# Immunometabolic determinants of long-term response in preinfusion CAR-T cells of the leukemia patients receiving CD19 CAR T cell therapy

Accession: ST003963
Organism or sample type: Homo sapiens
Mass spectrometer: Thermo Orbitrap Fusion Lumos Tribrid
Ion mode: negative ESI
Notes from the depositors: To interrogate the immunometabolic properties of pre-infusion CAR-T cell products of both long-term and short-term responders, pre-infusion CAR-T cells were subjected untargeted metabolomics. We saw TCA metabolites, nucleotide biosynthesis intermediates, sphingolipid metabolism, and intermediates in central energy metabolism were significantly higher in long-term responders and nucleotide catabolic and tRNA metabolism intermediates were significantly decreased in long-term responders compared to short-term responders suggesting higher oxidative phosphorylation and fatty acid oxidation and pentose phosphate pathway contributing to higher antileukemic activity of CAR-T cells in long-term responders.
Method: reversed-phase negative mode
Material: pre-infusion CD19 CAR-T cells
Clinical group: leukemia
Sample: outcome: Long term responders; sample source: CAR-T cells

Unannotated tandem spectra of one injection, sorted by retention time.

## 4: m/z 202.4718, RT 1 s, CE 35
STRONG (> 15 %): 66.0276	67.9746	76.8998	95.0820.

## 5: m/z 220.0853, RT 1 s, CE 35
STRONG (> 15 %): 55.2648	57.3991	99.4872	101.6758	149.6092	149.6156	149.6222	149.6293	149.6358	149.6426	149.6487	149.6610	168.4667	178.2923	183.4119	183.5295.

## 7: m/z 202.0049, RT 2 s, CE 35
STRONG (> 15 %): 52.7604	52.8490	53.3214	62.0389	88.2531	103.7720	107.5853	137.4200	137.7682	156.9557	162.4086	177.6792	178.2926.

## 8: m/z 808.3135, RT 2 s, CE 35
STRONG (> 15 %): 208.8824	214.0849	250.8519	274.8329	275.1325	303.0706	303.0909	366.0912	443.2927	452.5099	683.3502	754.9948	799.4949.

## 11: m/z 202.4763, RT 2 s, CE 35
STRONG (> 15 %): 56.8955	99.9368	104.9771	123.0910	127.9319.

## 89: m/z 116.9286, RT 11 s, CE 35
STRONG (> 15 %): 100.9256.

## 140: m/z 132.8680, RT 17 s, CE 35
STRONG (> 15 %): 100.9332	115.9202	132.8673. WEAK (≤ 15 %): 52.9117	78.9590	85.1090	87.0084	96.9691	99.9252	101.0437.

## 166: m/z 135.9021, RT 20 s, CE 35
STRONG (> 15 %): 65.0143	66.0096	89.0241	90.9649	91.9118	99.9253	108.0394.

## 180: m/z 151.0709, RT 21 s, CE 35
STRONG (> 15 %): 86.0510	88.0666	106.0772	151.0703. WEAK (≤ 15 %): 107.0501	123.0448.

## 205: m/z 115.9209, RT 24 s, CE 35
STRONG (> 15 %): 99.9253	115.9201. WEAK (≤ 15 %): 89.0140.

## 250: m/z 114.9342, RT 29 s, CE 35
STRONG (> 15 %): 97.9309	114.9335.

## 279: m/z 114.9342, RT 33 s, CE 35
STRONG (> 15 %): 97.9309	114.9335.

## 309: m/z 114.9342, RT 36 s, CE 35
STRONG (> 15 %): 97.9308	114.9335.

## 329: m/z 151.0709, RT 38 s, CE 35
STRONG (> 15 %): 86.0510	88.0666	106.0771	151.0703. WEAK (≤ 15 %): 109.0403	133.0598.

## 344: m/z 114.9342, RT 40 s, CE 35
STRONG (> 15 %): 97.9308	114.9335.

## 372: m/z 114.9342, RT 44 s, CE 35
STRONG (> 15 %): 97.9309	114.9336.

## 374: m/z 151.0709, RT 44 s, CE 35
STRONG (> 15 %): 86.0510	88.0666	106.0771	122.9516	151.0702. WEAK (≤ 15 %): 94.9567	107.0499	123.0446.

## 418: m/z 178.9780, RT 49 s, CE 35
STRONG (> 15 %): 90.9977	134.9873	178.9771. WEAK (≤ 15 %): 88.9876	94.9927	122.9586	150.9536.

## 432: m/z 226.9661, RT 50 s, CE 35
STRONG (> 15 %): 102.9884	130.9833	158.9783. WEAK (≤ 15 %): 86.9935	114.9884.

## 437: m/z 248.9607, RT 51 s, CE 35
STRONG (> 15 %): 112.9853.

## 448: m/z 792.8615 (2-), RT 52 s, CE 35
STRONG (> 15 %): 180.9728	248.9599	316.9473	384.9346	452.9220	520.9090. WEAK (≤ 15 %): 588.8963	656.8839.

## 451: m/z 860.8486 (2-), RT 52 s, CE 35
STRONG (> 15 %): 180.9727	248.9599	316.9472	384.9346	452.9220	520.9091	588.8964. WEAK (≤ 15 %): 656.8839	724.8712	792.8584	860.8454.

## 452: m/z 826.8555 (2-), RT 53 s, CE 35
STRONG (> 15 %): 180.9728	248.9598	316.9471	384.9345	452.9218	520.9090	588.8962	656.8840. WEAK (≤ 15 %): 724.8709	792.8582	860.8452	928.8321.

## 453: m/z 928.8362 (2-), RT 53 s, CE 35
STRONG (> 15 %): 180.9727	248.9598	316.9471	384.9344	452.9218	520.9088	588.8961. WEAK (≤ 15 %): 656.8837	724.8707	792.8580	860.8451	928.8318	996.8188.

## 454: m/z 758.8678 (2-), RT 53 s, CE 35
STRONG (> 15 %): 180.9727	248.9598	316.9471	384.9345	452.9218	520.9089	588.8962	656.8837. WEAK (≤ 15 %): 724.8707	792.8582.

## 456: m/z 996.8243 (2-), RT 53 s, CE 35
STRONG (> 15 %): 180.9728	248.9599	316.9473	384.9348	452.9221	520.9093	588.8968	656.8844. WEAK (≤ 15 %): 724.8718	792.8591	860.8463	928.8338	996.8199	1064.8074	1132.7949	1200.7826.

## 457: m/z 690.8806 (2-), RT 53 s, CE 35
STRONG (> 15 %): 180.9727	248.9598	316.9471	384.9344	452.9218	520.9088	588.8959. WEAK (≤ 15 %): 656.8836	724.8708.

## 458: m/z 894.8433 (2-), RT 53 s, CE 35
STRONG (> 15 %): 180.9728	248.9599	316.9472	384.9346	452.9220	520.9092	588.8965	792.8585. WEAK (≤ 15 %): 178.2941	656.8843	724.8713	860.8461	928.8332	996.8195	1064.8069.

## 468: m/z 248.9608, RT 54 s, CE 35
STRONG (> 15 %): 112.9852.

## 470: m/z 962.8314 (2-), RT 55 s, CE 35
STRONG (> 15 %): 180.9728	248.9599	316.9473	384.9347	452.9221	520.9092	588.8967	860.8462	928.8334. WEAK (≤ 15 %): 656.8843	724.8716	792.8589	996.8198	1064.8074	1132.7949	1200.7822.

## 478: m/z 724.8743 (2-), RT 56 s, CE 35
STRONG (> 15 %): 180.9726	248.9597	316.9469	384.9342	452.9213. WEAK (≤ 15 %): 520.9083	588.8955.

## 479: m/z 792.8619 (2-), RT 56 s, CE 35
STRONG (> 15 %): 180.9726	248.9597	316.9470	384.9343	452.9215	520.9086. WEAK (≤ 15 %): 588.8956	656.8831	724.8701.

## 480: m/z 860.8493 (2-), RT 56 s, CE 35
STRONG (> 15 %): 180.9727	248.9598	316.9470	384.9343	452.9216	520.9086	588.8958. WEAK (≤ 15 %): 656.8834	724.8702	792.8576	860.8447	928.8310.

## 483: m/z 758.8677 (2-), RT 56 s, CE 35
STRONG (> 15 %): 180.9727	248.9598	316.9470	334.8661	384.9344	418.8481	452.9217	486.8351	520.9088	554.8217	588.8959	622.8087. WEAK (≤ 15 %): 178.2930	350.8609	368.8712	402.8532	458.8406	470.8405	526.8278	538.8277	594.8153	606.8152	644.7917	656.8834	690.7966	712.7788	724.8707	792.8579.

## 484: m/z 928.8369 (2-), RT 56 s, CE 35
STRONG (> 15 %): 180.9728	248.9599	316.9472	384.9345	452.9219	520.9088	588.8962. WEAK (≤ 15 %): 178.2915	656.8835	724.8723	792.8593	860.8436	928.8311.

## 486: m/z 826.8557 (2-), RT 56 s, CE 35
STRONG (> 15 %): 178.2934	180.9729	248.9599	316.9472	334.8661	344.8951	350.8607	384.9344	402.8532	412.8821	418.8482	452.9219	458.8406	470.8406	486.8349	520.9086	526.8279	538.8278	554.8210	576.8038	588.8963	594.8148	606.8151	622.8014	644.7916	656.8840	674.8022	690.7942	712.7787. WEAK (≤ 15 %): 266.8789	480.8697	492.8015	508.8170	724.8707	780.7657	792.8575.

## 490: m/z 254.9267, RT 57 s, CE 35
STRONG (> 15 %): 78.9587	186.9386. WEAK (≤ 15 %): 102.9565	112.9852.

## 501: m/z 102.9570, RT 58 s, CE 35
STRONG (> 15 %): 74.9615	102.9564. WEAK (≤ 15 %): 59.0135.

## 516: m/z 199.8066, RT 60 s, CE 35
STRONG (> 15 %): 162.8386	164.8353	199.8042.

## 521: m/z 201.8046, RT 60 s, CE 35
STRONG (> 15 %): 164.8355	166.8326	201.8014.
